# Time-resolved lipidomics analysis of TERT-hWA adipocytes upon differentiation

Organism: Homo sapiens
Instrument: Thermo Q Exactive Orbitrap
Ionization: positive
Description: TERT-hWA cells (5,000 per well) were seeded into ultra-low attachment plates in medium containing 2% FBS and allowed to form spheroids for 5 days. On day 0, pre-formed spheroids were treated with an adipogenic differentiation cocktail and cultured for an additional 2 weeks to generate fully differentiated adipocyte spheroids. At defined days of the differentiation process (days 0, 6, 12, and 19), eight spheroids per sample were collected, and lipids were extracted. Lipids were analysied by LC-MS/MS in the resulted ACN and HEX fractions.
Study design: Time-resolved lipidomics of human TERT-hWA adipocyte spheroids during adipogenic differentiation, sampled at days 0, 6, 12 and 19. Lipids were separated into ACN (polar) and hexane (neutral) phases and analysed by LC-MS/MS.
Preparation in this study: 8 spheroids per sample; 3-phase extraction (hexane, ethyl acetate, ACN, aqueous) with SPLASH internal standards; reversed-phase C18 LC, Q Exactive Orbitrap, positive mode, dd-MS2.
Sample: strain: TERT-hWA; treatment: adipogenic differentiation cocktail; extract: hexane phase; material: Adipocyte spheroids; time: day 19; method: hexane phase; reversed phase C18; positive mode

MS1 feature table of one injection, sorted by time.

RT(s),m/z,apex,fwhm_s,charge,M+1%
1949,507.8599,5.6e4,64,-,-
1949,631.8095,5.6e4,51,-,-
1952,573.8505,1.1e5,186,-,-
1952,709.8257,7.6e4,136,-,-
1952,388.2547,7.5e4,665,-,-
1952,752.7913,5.6e4,112,-,-
1952,738.8256,5.4e4,88,-,-
1954,583.8800,2.5e5,16,-,-
1954,365.1057,2.3e5,13,-,-
1954,311.9293,2.3e5,250,-,-
1954,277.9104,1.6e5,22,-,-
1954,281.1734,1.4e5,657,-,-
1954,379.2494,1.2e5,13,-,-
1954,286.9075,1.2e5,189,-,-
1954,311.2563,9.7e4,657,-,-
1954,332.3314,7.0e4,37,-,-
1954,304.3001,6.7e4,131,-,-
1954,368.4252,6.4e4,19,-,-
1954,564.3594,6.3e4,16,-,-
1954,556.9439,6.2e4,96,-,-
1954,432.2811,6.2e4,117,-,-
1954,520.3334,5.3e4,19,-,-
1954,402.3581,5.2e4,144,-,-
1954,305.1722,5.1e4,11,-,-
1954,341.2669,5.0e4,32,-,-
1957,259.1518,3.0e5,27,-,-
1957,765.8373,3.0e5,8,-,-
1957,515.8923,2.8e5,67,-,-
1957,799.8305,2.8e5,8,-,-
1957,697.8499,2.8e5,11,-,-
1957,731.8433,2.7e5,8,-,-
1957,270.9779,2.5e5,13,-,-
1957,257.1361,2.5e5,19,-,-
1957,558.8574,2.4e5,13,-,-
1957,935.8059,2.3e5,8,-,-
1957,867.8183,2.3e5,8,-,-
1957,964.7842,2.3e5,11,-,-
1957,612.8792,2.2e5,16,-,-
1957,896.7967,2.2e5,11,-,-
1957,663.8561,2.2e5,8,-,-
1957,445.2887,2.0e5,8,-,-
1957,315.1780,1.9e5,32,-,-
1957,651.8672,1.8e5,13,-,-
1957,719.8544,1.8e5,13,-,-
1957,901.8117,1.7e5,8,-,-
1957,413.8853,1.7e5,11,-,-
1957,457.2775,1.7e5,24,-,-
1957,680.8669,1.7e5,16,-,-
1957,629.8630,1.6e5,11,-,-
1957,762.8207,1.6e5,11,-,-
1957,423.2755,1.5e5,8,-,-
1957,1032.7710,1.5e5,11,-,-
1957,626.8447,1.5e5,30,-,-
1957,401.2625,1.5e5,8,-,-
1957,359.2406,1.4e5,13,-,-
1957,1003.7917,1.4e5,8,-,-
1957,855.8289,1.4e5,11,-,-
1957,694.8325,1.4e5,13,-,-
1957,748.8545,1.4e5,16,-,-
1957,969.7990,1.3e5,8,-,-
1957,406.9528,1.3e5,11,-,-
1957,345.8978,1.3e5,16,-,-
1957,816.8418,1.2e5,16,-,-
1957,787.8410,1.2e5,13,-,-
1957,328.1140,1.2e5,8,-,-
1957,261.1311,1.2e5,16,-,-
1957,399.3083,1.1e5,24,-,-
1957,355.2815,1.1e5,19,-,-
1957,331.2104,1.1e5,13,-,-
1957,443.3347,1.0e5,64,-,-
1957,301.1623,1.0e5,46,-,-
1957,1037.7840,1.0e5,11,-,-
1957,317.1939,9.9e4,67,-,-
1957,813.3371,9.9e4,11,-,-
1957,542.9283,9.8e4,11,-,-
1957,898.7971,9.8e4,13,-,-
1957,884.8286,9.1e4,8,-,-
1957,271.1527,9.0e4,673,-,-
1957,481.8730,8.8e4,13,-,-
1957,313.2356,8.7e4,794,-,-
1957,827.8403,8.4e4,8,-,-
1957,287.1471,7.9e4,62,-,-
1957,610.9152,7.7e4,11,-,-
1957,1100.7571,7.3e4,11,-,-
1957,966.7823,7.3e4,13,-,-
1957,429.3192,7.2e4,45,-,-
1957,1168.7464,6.3e4,11,-,-
1957,725.8580,6.1e4,11,-,-
1957,952.8199,6.0e4,11,-,-
1957,589.8530,5.9e4,13,-,-
1957,414.1835,5.9e4,101,-,-
1960,650.8506,2.8e5,11,-,-
1960,718.8381,2.8e5,13,-,-
1960,744.8449,2.6e5,11,-,-
1960,778.8385,2.6e5,11,2,55
1960,351.0996,2.5e5,22,-,-
1960,284.3313,2.2e5,16,-,-
1960,640.8339,2.2e5,11,-,-
1960,669.3718,2.2e5,11,-,-
1960,854.8131,2.1e5,11,-,-
1960,812.8320,2.1e5,11,-,-
1960,880.8199,2.1e5,11,-,-
1960,846.8263,2.0e5,11,2,62
1960,317.1151,2.0e5,46,-,-
1960,710.8508,1.8e5,11,2,57
1960,982.8022,1.6e5,11,-,-
1960,676.8575,1.5e5,11,-,-
1960,990.7887,1.4e5,11,1,51
1960,489.3149,1.3e5,8,-,-
1960,807.8220,1.2e5,11,-,-
1960,474.9405,1.2e5,11,-,-
1960,745.3500,1.1e5,11,-,-
1960,1118.7777,1.0e5,8,-,-
1960,1017.2999,8.9e4,8,-,-
1960,671.8481,8.1e4,11,-,-
1960,1011.7836,7.9e4,11,-,-
1960,533.3409,7.8e4,8,-,-
1960,943.7957,7.7e4,14,-,-
1960,642.8640,7.5e4,8,-,-
1960,604.8666,6.4e4,11,-,-
1962,504.8591,2.3e5,27,-,-
1962,572.8465,2.2e5,11,-,-
1962,786.8257,2.1e5,14,-,-
1962,914.8140,1.8e5,11,-,-
1962,948.8074,1.6e5,11,-,-
1962,922.8004,1.5e5,14,1,47
1962,841.8152,1.2e5,11,-,-
1962,358.2509,1.1e5,14,-,-
1962,909.8014,7.9e4,14,-,-
1962,1126.7640,7.0e4,11,-,-
1962,315.0845,5.9e4,14,-,-
1962,276.1920,5.5e4,11,-,-
1962,1048.7552,4.9e4,14,-,-
1965,271.0331,2.2e5,27,-,-
1965,283.2133,7.0e4,16,-,-
1965,269.1976,6.1e4,16,-,-
1965,951.7850,3.7e4,11,-,-
1965,416.2135,2.6e4,14,-,-
1968,285.0489,3.5e4,28,-,-
1968,918.7839,2.5e4,11,-,-
1968,313.2742,2.4e4,27,-,-
1971,355.0120,7.5e4,28,-,-
1971,357.0088,4.3e4,25,-,-
1971,314.0979,4.2e4,14,-,-
1971,782.8083,3.7e4,14,-,-
1971,850.7960,2.8e4,14,-,-
1971,359.0075,2.6e4,25,-,-
1971,580.8405,2.2e4,16,-,-
1973,442.8705,9.7e4,19,-,-
1973,306.8952,9.5e4,22,-,-
1973,510.8582,8.1e4,16,-,-
1973,374.8828,7.7e4,22,-,-
1973,578.8456,6.9e4,16,-,-
1973,646.8331,5.0e4,16,-,-
1973,714.8204,4.5e4,14,-,-
1973,444.8657,3.9e4,16,-,-
1973,308.8907,3.7e4,19,-,-
1973,512.8535,3.1e4,16,-,-
1973,376.8781,2.7e4,19,-,-
1973,681.8718,2.0e4,14,-,-
1973,613.8847,1.9e4,11,-,-
1973,648.8279,1.9e4,11,-,-
1973,780.8096,1.3e4,14,-,-
1976,277.1763,2.6e4,27,-,-
1976,754.8139,2.2e4,14,-,-
1976,576.8461,2.1e4,22,-,-
1976,644.8333,2.0e4,16,-,-
1976,656.8091,1.9e4,14,-,-
1976,832.8228,1.8e4,14,-,-
1976,890.7854,1.8e4,11,-,-
1976,562.8187,1.7e4,19,-,-
1976,371.8855,1.6e4,22,-,-
1976,546.8932,1.6e4,14,-,-
1976,724.7963,1.6e4,16,-,-
1976,822.7993,1.5e4,11,-,-
1976,507.8609,1.4e4,11,-,-
1976,534.8670,1.3e4,14,-,-
1976,348.9502,1.2e4,19,-,-
1979,272.9450,1.4e5,33,1,12
1979,696.8469,3.4e4,22,-,-
1979,618.8397,2.7e4,22,-,-
1979,686.8268,2.5e4,19,-,-
1979,764.8340,2.5e4,19,-,-
1979,448.8272,2.3e4,25,-,-
1979,494.8312,2.1e4,19,-,-
1979,516.8151,2.1e4,19,-,-
1979,652.7901,1.8e4,14,-,-
1979,342.9295,1.7e4,27,-,-
1979,341.9338,1.7e4,25,-,-
1979,439.8734,1.7e4,19,-,-
1979,398.8915,1.4e4,19,-,-
1979,714.7800,1.3e4,17,-,-
1979,720.7775,1.2e4,11,-,-
1979,326.9684,1.2e4,16,-,-
1982,492.8854,7.7e4,33,-,-
1982,560.8728,5.6e4,25,-,-
1982,510.8163,4.0e4,22,-,-
1982,628.8598,3.9e4,25,-,-
1982,440.8708,3.7e4,33,-,-
1982,550.8524,3.5e4,22,-,-
